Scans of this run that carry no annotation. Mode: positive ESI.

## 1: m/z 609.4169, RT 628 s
117.0919 3
174.0746 2
175.0693 2
203.0950 2
204.0944 1
232.1122 2
261.1334 3
389.2501 2
409.2708 2
447.2965 3
467.3068 2
505.3379 3
563.3900 2
609.4160 100

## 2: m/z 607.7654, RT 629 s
155.0810 46
174.0751 100
175.1351 44
203.0970 71
204.0899 46
232.1141 100
249.0651 54
261.1374 67
371.2420 62
380.2471 46
389.2548 86
447.2911 83
467.3153 47
505.3361 90

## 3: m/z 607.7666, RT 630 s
117.0919 66
155.0783 55
174.0715 76
175.0703 43
203.0910 58
232.1150 61
307.1111 35
331.2154 38
365.1538 35
389.2559 70
409.2725 49
438.2901 44
447.2979 100
563.3959 69

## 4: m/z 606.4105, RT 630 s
174.0742 100
175.0705 66
203.0918 82
232.1162 62
233.1144 48
261.1353 63
331.2139 59
389.2497 77
438.2921 64
447.2958 87
467.3195 63
468.3194 47
505.3380 71
563.3795 49

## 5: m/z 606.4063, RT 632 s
117.0927 84
133.0912 33
157.1049 33
174.0742 40
175.1338 37
203.0972 100
232.1198 32
249.0676 38
261.1375 51
365.1506 32
389.2500 52
447.3047 43
505.3347 35
539.2669 37

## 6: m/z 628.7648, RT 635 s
117.0885 1
174.0751 2
175.1387 2
203.0952 3
233.1169 2
233.1783 2
389.2604 1
409.2678 2
438.2914 2
447.2964 2
496.3340 3
563.3787 2
621.4310 3
628.7632 100

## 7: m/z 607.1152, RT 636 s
87.0449 28
99.0811 31
115.0750 59
117.0915 100
157.1253 24
158.1282 24
175.1332 71
233.1741 20

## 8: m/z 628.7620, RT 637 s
174.0752 2
232.1151 2
389.2561 3
409.2750 1
438.2913 2
447.2974 4
467.3104 2
496.3268 2
505.3374 3
539.2862 1
563.3838 3
621.4164 1
622.4335 1
628.7631 100

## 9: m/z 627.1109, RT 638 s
117.0899 9
174.0704 9
175.1343 10
232.1163 24
313.2010 10
389.2565 16
438.2909 11
447.2987 10
467.3124 11
563.3871 10
621.4301 10
623.0361 12
624.0383 100
625.0432 17

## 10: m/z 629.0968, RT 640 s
117.0938 2
203.0985 1
233.1106 1
313.2022 1
331.2138 1
380.2535 2
389.2561 3
409.2713 2
438.2936 2
447.2961 3
505.3417 3
563.3802 2
621.4232 4
629.0969 100

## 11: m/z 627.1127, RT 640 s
117.0909 12
155.0782 12
174.0745 11
232.1162 16
380.2463 13
389.2544 22
409.2669 15
438.2935 13
447.2942 17
496.3304 10
505.3403 15
563.3836 17
621.4186 12
624.0361 100

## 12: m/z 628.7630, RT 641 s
117.0907 1
174.0706 1
232.1145 1
389.2531 2
409.2706 2
438.2908 2
447.2975 2
467.3099 2
467.8186 1
496.3384 2
505.3399 3
563.3862 2
621.4218 3
628.7635 100

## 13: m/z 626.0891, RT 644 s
389.2551 3
438.2911 2
447.2953 3
478.9966 3
505.3340 3
540.0139 2
541.0101 8
559.0182 3
622.0320 11
623.0349 100
623.3795 4
624.0381 18

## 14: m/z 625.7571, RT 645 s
393.9737 5
413.9780 4
455.9908 4
475.9946 7
477.9906 7
478.9917 5
540.0087 18
541.0142 9
558.0206 7
559.0248 4
622.0320 100
623.0359 98
623.3797 4
624.0361 20

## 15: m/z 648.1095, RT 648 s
117.0900 3
157.1008 3
175.1333 2
232.1170 2
337.1088 30
338.1115 5
351.2214 3
380.2474 5
389.2570 3
445.2817 2
496.3285 2
505.3358 3
648.1098 100

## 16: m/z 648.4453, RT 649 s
337.1076 20
338.1088 4
371.2424 2
380.2481 3
389.2543 3
409.2639 4
438.2930 3
438.7961 2
447.2945 6
467.3225 2
467.8166 2
505.3397 2
621.4229 4
648.4440 100

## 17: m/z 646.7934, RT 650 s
117.0937 26
174.0727 21
203.0940 19
337.1062 100
380.2514 17
389.2528 35
447.2981 33
467.3087 33
503.3215 18
505.3373 34
563.3753 17
583.4023 16
621.4228 42
622.4232 22

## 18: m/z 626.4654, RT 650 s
117.0914 4
175.1356 2
394.9758 3
477.9961 3
478.9981 3
541.0106 11
542.0137 3
559.0181 3
622.0326 3
623.0353 100
623.3815 5
624.0380 25

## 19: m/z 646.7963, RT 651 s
174.0730 28
337.1085 100
371.2390 33
380.2508 47
389.2561 45
409.2697 40
438.2908 43
438.7901 37
447.2946 55
496.3357 34
505.3351 35
525.3573 38
563.3772 44
621.4184 33

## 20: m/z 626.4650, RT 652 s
117.0902 6
157.1232 2
477.9952 3
478.9948 3
540.0098 2
541.0163 10
559.0250 3
622.0345 4
623.0346 100
623.3812 5
624.0372 25

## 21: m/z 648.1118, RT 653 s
117.0900 2
337.1064 8
380.2490 3
389.2554 3
409.2697 3
438.2920 4
447.2967 3
467.3096 2
467.8091 2
496.3366 2
505.3353 2
563.3836 4
621.4291 3
648.1098 100

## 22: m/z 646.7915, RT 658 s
117.0916 52
232.1155 48
337.1078 74
380.2484 53
389.2532 63
409.2684 68
438.2953 46
447.2972 77
467.3099 42
467.8135 40
496.3304 44
505.3328 57
563.3794 58
621.4246 100

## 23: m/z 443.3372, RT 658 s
179.0662 5
399.2386 5
441.3203 6
443.3367 100

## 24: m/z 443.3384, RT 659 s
443.3380 100

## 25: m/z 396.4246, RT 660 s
395.3702 4
396.4244 100

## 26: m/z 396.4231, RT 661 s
159.1193 5
396.4214 100

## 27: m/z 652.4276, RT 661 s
117.0886 6
174.0688 6
203.0970 7
337.1075 100
338.1102 19
447.2985 6
597.3133 5
621.4137 8
648.1252 5
648.4473 9
648.7773 95
649.1117 93
649.4471 47
649.7808 13

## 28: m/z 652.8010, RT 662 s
117.0935 10
174.0730 5
175.1341 9
249.0631 6
337.1072 100
338.1116 12
447.2992 5
564.3740 5
649.1113 17
649.4421 21
649.7753 9

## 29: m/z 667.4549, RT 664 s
99.0830 3
117.0925 4
331.2119 3
389.2547 4
409.2701 5
438.2879 3
447.2931 3
467.3074 5
496.3354 3
505.3405 4
563.3848 4
564.3846 3
621.4203 4
667.4573 100

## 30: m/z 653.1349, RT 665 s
108.0864 13
115.0758 7
117.0904 16
157.1246 9
166.1297 7
175.1315 9
337.1056 100
338.1099 24
389.2539 10
423.1946 6
447.2922 9
505.3369 6
563.3864 10
621.4299 7

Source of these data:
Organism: Homo sapiens
MS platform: maXis
Preparation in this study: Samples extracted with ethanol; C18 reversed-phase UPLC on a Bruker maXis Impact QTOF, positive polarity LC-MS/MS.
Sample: material: skin swab; clinical group: healthy late preterm infant; method: C18 RP-UPLC maXis Impact positive mode
Tags: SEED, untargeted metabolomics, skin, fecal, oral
